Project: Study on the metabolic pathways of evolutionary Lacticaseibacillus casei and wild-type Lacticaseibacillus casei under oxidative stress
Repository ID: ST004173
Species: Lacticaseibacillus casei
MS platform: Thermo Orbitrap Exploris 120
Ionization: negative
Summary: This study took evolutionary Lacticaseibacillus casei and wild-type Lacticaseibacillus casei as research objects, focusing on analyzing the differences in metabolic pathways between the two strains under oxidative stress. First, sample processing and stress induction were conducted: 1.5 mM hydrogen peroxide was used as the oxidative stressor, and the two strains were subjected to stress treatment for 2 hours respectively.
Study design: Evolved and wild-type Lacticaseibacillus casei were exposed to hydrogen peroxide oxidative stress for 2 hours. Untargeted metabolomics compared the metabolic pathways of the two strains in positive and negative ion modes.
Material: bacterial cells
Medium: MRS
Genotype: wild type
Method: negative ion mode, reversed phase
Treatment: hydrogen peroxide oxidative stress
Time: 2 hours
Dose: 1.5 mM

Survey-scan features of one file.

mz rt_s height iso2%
751.807 186 3.0e6 -
229.156 186 2.8e6 -
949.440 186 9.4e5 -
318.167 186 7.3e5 -
322.141 186 5.9e5 -
781.353 186 5.0e5 -
590.270 186 4.6e5 -
847.332 186 4.5e5 -
806.334 187 3.0e6 12
658.305 187 9.1e5 -
357.251 187 7.1e5 -
657.322 187 5.6e5 -
617.261 187 5.3e5 -
556.274 187 1.4e6 -
286.177 187 1.1e6 -
549.279 187 9.6e5 -
724.365 187 7.7e5 -
800.831 187 6.7e5 -
844.902 187 5.1e5 -
839.391 187 4.2e5 -
992.397 187 1.6e6 13
332.126 187 8.6e5 -
336.157 187 7.5e5 -
358.198 187 5.5e5 -
464.192 187 5.5e5 -
849.375 187 4.7e5 -
501.232 187 2.3e6 -
624.300 187 1.9e6 20
557.257 187 7.4e5 -
893.900 187 4.5e5 -
826.359 188 1.9e6 11
611.316 188 1.5e6 -
865.886 188 5.7e5 -
501.164 188 5.4e5 -
815.834 188 5.0e5 -
525.232 188 4.9e5 -
366.167 188 4.5e5 -
582.253 188 3.2e6 -
258.146 188 3.0e6 -
640.295 188 1.6e6 -
259.130 188 1.0e6 -
602.280 188 6.5e5 -
752.358 188 5.6e5 -
875.429 188 5.4e5 -
201.125 188 5.2e5 -
445.213 188 4.3e5 -
355.162 188 1.6e6 -
750.306 188 1.3e6 -
667.342 188 7.7e5 -
314.136 188 6.4e5 -
300.193 188 5.1e5 -
456.174 188 1.3e6 -
374.173 188 1.0e6 -
394.162 188 9.4e5 -
371.194 188 5.7e5 -
727.327 188 5.5e5 -
332.146 188 4.8e5 -
330.167 189 2.2e6 -
753.236 189 1.1e6 -
403.184 189 9.4e5 -
610.249 189 7.4e5 -
372.214 189 6.8e5 -
535.226 189 6.7e5 -
775.351 189 6.6e5 -
792.832 189 6.0e5 -
314.172 189 5.8e5 -
293.151 189 5.3e5 -
449.204 189 5.1e5 -
989.435 189 4.5e5 -
320.162 189 1.8e6 -
302.172 189 1.6e6 -
183.114 189 1.1e6 -
324.130 189 9.3e5 -
263.080 189 8.6e5 -
389.193 189 7.7e5 -
540.230 189 7.0e5 -
568.238 189 6.8e5 -
512.272 189 6.1e5 -
736.365 189 6.1e5 -
360.141 189 5.1e5 -
271.070 189 4.2e5 -
551.687 189 3.1e6 -
682.258 189 2.2e6 -
288.157 189 2.0e6 -
373.209 189 8.7e5 -
552.243 189 7.7e5 -
334.141 189 7.3e5 -
788.848 189 6.5e5 -
431.195 189 6.3e5 -
560.259 189 6.0e5 -
498.257 189 5.4e5 -
515.247 189 5.0e5 -
516.269 189 4.2e5 -
614.280 190 3.3e6 -
841.378 190 2.9e6 -
161.082 190 1.0e6 -
420.141 190 9.5e5 -
332.183 190 4.8e5 -
728.361 190 4.6e5 -
762.350 190 2.6e6 14
378.167 190 1.4e6 -
470.262 190 9.9e5 -
460.205 190 9.7e5 -
541.227 190 6.8e5 -
629.279 190 6.6e5 -
235.109 190 5.8e5 -
273.109 190 4.6e5 -
660.313 190 4.5e5 -
668.290 190 4.5e5 -
874.380 190 4.5e5 -
638.280 190 2.4e6 -
426.236 190 2.1e6 -
341.183 190 2.0e6 -
342.131 190 1.4e6 -
251.104 190 1.3e6 -
470.190 190 9.8e5 -
459.246 190 7.6e5 -
292.130 190 7.5e5 -
484.206 190 6.4e5 -
461.206 190 5.4e5 -
837.412 190 5.3e5 -
842.882 190 5.0e5 -
634.248 190 4.9e5 -
265.120 190 4.6e5 -
409.246 190 2.7e6 -
965.471 190 2.3e6 17
937.913 190 1.8e6 -
385.173 190 1.1e6 -
835.359 190 1.0e6 18
412.184 190 8.5e5 -
612.300 190 6.7e5 -
993.466 190 5.8e5 -
290.088 190 5.2e5 -
589.260 190 4.5e5 -
388.173 191 2.2e6 -
336.120 191 1.2e6 -
457.229 191 9.6e5 -
855.386 191 9.4e5 -
386.204 191 8.3e5 -
881.402 191 7.0e5 32
316.188 191 6.2e5 -
959.424 191 4.4e5 -
569.258 191 3.0e6 -
784.349 191 1.8e6 -
679.306 191 1.1e6 -
389.073 191 1.0e6 -
431.179 191 8.7e5 -
697.316 191 7.3e5 -
408.141 191 6.5e5 -
815.369 191 4.5e5 -
902.400 191 4.4e5 -
603.263 191 4.4e5 -
829.370 191 1.5e6 15
469.242 191 1.4e6 -
543.243 191 1.4e6 -
278.115 191 1.3e6 -
556.262 191 1.1e6 -
920.413 191 9.7e5 23
807.402 191 9.5e5 -
577.227 191 8.7e5 -
682.354 191 8.0e5 -
360.178 191 8.0e5 -
344.219 191 7.4e5 -
393.141 191 7.3e5 -
587.268 191 5.9e5 -
502.216 192 3.0e6 -
484.242 192 2.3e6 -
344.183 192 1.7e6 -
366.131 192 1.5e6 -
260.104 192 1.1e6 -
427.220 192 1.1e6 -
903.386 192 1.1e6 23
711.331 192 1.0e6 -
584.303 192 5.9e5 -
710.350 192 5.9e5 -
809.879 192 5.2e5 -
622.322 192 4.5e5 -
671.302 192 1.3e6 13
308.125 192 6.5e5 -
783.355 192 4.4e5 -
369.178 192 2.2e6 -
259.130 192 2.1e6 -
298.141 192 8.6e5 -
293.114 192 7.7e5 -
978.454 192 6.8e5 -
328.152 192 2.2e6 -
632.269 192 1.2e6 -
495.258 192 7.8e5 -
555.278 192 6.8e5 -
559.685 192 5.9e5 -
542.214 192 5.5e5 -
387.225 192 5.2e5 -
526.216 192 4.5e5 -
372.141 192 4.4e5 -
608.305 193 1.5e6 -
376.188 193 1.4e6 -
664.268 193 1.1e6 -
628.293 193 1.0e6 -
627.312 193 7.6e5 -
322.141 193 7.5e5 -
541.263 193 2.1e6 -
604.247 193 2.0e6 9
470.226 193 1.7e6 -
885.902 193 1.2e6 -
735.225 193 7.9e5 -
598.285 193 6.6e5 -
604.278 193 1.6e6 -
693.322 193 1.5e6 23
786.366 193 1.2e6 -
718.820 193 9.0e5 -
397.246 193 8.0e5 -
279.099 194 2.3e6 -
261.088 194 1.3e6 -
229.156 194 1.3e6 -
343.199 194 1.1e6 -
372.214 194 9.2e5 -
274.120 194 7.7e5 -
527.247 194 7.3e5 -
729.344 194 7.2e5 -
431.215 194 6.5e5 -
483.257 194 6.0e5 -
601.302 194 5.5e5 -
600.300 194 4.5e5 -
388.155 194 4.5e5 -
712.306 194 4.5e5 -
456.247 194 2.3e6 -
385.173 194 1.0e6 -
443.193 194 7.3e5 -
685.314 194 5.7e5 -
201.125 194 5.6e5 -
691.306 194 5.5e5 -
427.256 194 4.9e5 -
691.235 194 3.2e6 8
356.146 194 3.2e6 -
474.221 194 1.2e6 -
459.210 194 6.6e5 -
550.251 194 6.4e5 -
556.275 194 6.3e5 -
778.345 194 6.0e5 -
596.273 194 5.4e5 -
529.227 194 4.5e5 -
314.209 194 4.2e5 -
633.290 194 2.0e6 -
608.225 194 9.5e5 -
454.231 194 9.1e5 -
614.352 194 7.1e5 -
557.257 194 6.0e5 -
884.402 195 2.7e6 -
355.199 195 2.4e6 -
369.214 195 2.4e6 -
509.273 195 2.3e6 -
495.223 195 9.9e5 -
314.172 195 6.0e5 -
553.300 195 5.9e5 -
866.375 195 4.9e5 -
364.188 195 4.3e5 -
569.294 195 3.3e6 5
222.077 195 2.5e6 -
284.162 195 1.8e6 -
246.135 195 1.2e6 -
209.046 195 9.7e5 -
809.878 195 9.5e5 -
156.103 195 7.9e5 -
679.342 195 7.1e5 -
754.377 195 5.1e5 -
710.823 195 4.3e5 -
158.082 195 2.1e6 -
350.136 195 1.0e6 -
634.289 195 9.3e5 -
401.205 195 5.4e5 -
344.219 195 4.5e5 -
320.162 195 4.3e5 -
804.364 195 4.2e5 -
407.157 196 1.2e6 -
812.381 196 1.1e6 -
552.231 196 9.5e5 -
284.125 196 8.2e5 -
380.146 196 7.1e5 -
901.906 196 4.6e5 -
457.194 196 7.7e5 -
656.363 196 5.1e5 -
663.301 196 1.6e6 -
844.866 196 1.4e6 -
336.120 196 1.2e6 -
934.466 196 9.6e5 -
751.328 196 7.3e5 -
292.130 196 7.3e5 -
657.274 196 6.7e5 -
293.151 196 6.1e5 -
719.307 196 4.7e5 -
553.263 196 4.6e5 -
585.288 196 4.6e5 -
501.184 196 4.2e5 -
303.062 196 1.7e6 -
369.178 196 1.5e6 -
596.305 196 1.5e6 -
364.128 196 1.4e6 31
499.216 196 1.1e6 -
585.253 196 7.4e5 -
864.460 196 6.2e5 -
371.194 196 5.0e5 -
74.705 196 4.6e5 -
71.368 196 4.4e5 -
638.279 197 1.6e6 -
997.460 197 1.6e6 19
954.458 197 9.8e5 -
385.209 197 9.6e5 -
415.220 197 7.6e5 -
413.204 197 7.2e5 -
780.852 197 7.1e5 -
901.455 197 6.0e5 -
566.294 197 5.7e5 -
457.243 197 5.3e5 -
371.157 197 4.4e5 -
509.238 197 4.3e5 -
426.199 197 1.2e6 -
298.177 197 1.2e6 -
833.419 197 1.1e6 -
539.248 197 5.8e5 -
397.221 197 5.5e5 -
840.886 197 4.4e5 -
280.083 197 4.4e5 -
710.349 197 4.3e5 -
472.242 197 2.8e6 -
365.157 197 8.6e5 -
513.268 197 7.9e5 -
78.146 197 4.8e5 -
776.396 197 1.5e6 -
829.387 197 9.4e5 -
371.266 197 8.3e5 -
600.264 197 5.9e5 -
470.261 197 5.5e5 -
729.395 197 5.5e5 -
523.252 197 5.3e5 -
594.326 197 5.2e5 -
498.222 197 4.9e5 -
567.241 197 4.8e5 -
877.444 198 3.1e6 14
326.209 198 2.2e6 -
343.199 198 1.7e6 -
216.088 198 1.3e6 -
308.135 198 8.2e5 -
900.952 198 6.9e5 -
551.284 198 5.9e5 -
656.291 198 5.3e5 -
403.173 198 4.8e5 -
852.863 198 4.7e5 -
667.343 198 2.3e6 -
628.311 198 1.4e6 -
514.216 198 1.1e6 -
330.204 198 9.2e5 -
754.339 198 6.8e5 26
698.253 198 4.5e5 -
315.066 198 4.4e5 -
451.147 198 2.3e6 14
314.209 198 1.4e6 -
738.380 198 1.3e6 -
741.342 198 1.3e6 -
683.371 198 1.3e6 -
448.230 198 1.1e6 -
667.306 198 7.0e5 -
901.404 198 6.9e5 -
473.226 198 6.2e5 -
716.350 198 6.2e5 71
438.236 198 5.9e5 -
867.424 198 5.6e5 -
989.508 198 5.2e5 -
622.321 198 5.1e5 -
230.115 198 4.3e5 -
440.252 199 2.2e6 -
722.301 199 1.2e6 -
571.274 199 7.6e5 -
995.955 199 7.0e5 -
350.172 199 6.8e5 -
801.894 199 5.0e5 -
429.199 199 4.6e5 -
293.115 199 3.4e6 -
381.178 199 2.9e6 -
342.167 199 1.5e6 -
455.098 199 1.2e6 -
240.136 199 1.0e6 -
836.869 199 6.4e5 -
517.242 199 6.1e5 -
215.104 199 6.0e5 -
796.386 199 5.5e5 -
528.232 199 5.1e5 -
771.374 199 4.8e5 36
566.259 199 4.7e5 -
425.205 199 2.8e6 -
862.444 199 2.6e6 18
452.215 199 2.3e6 -
456.210 199 8.6e5 -
290.115 199 6.1e5 -
717.836 199 5.9e5 -
444.246 199 4.9e5 -
213.088 199 4.7e5 -
452.250 199 4.4e5 -
712.838 199 4.4e5 -
399.225 199 4.2e5 -
370.162 199 3.0e6 -
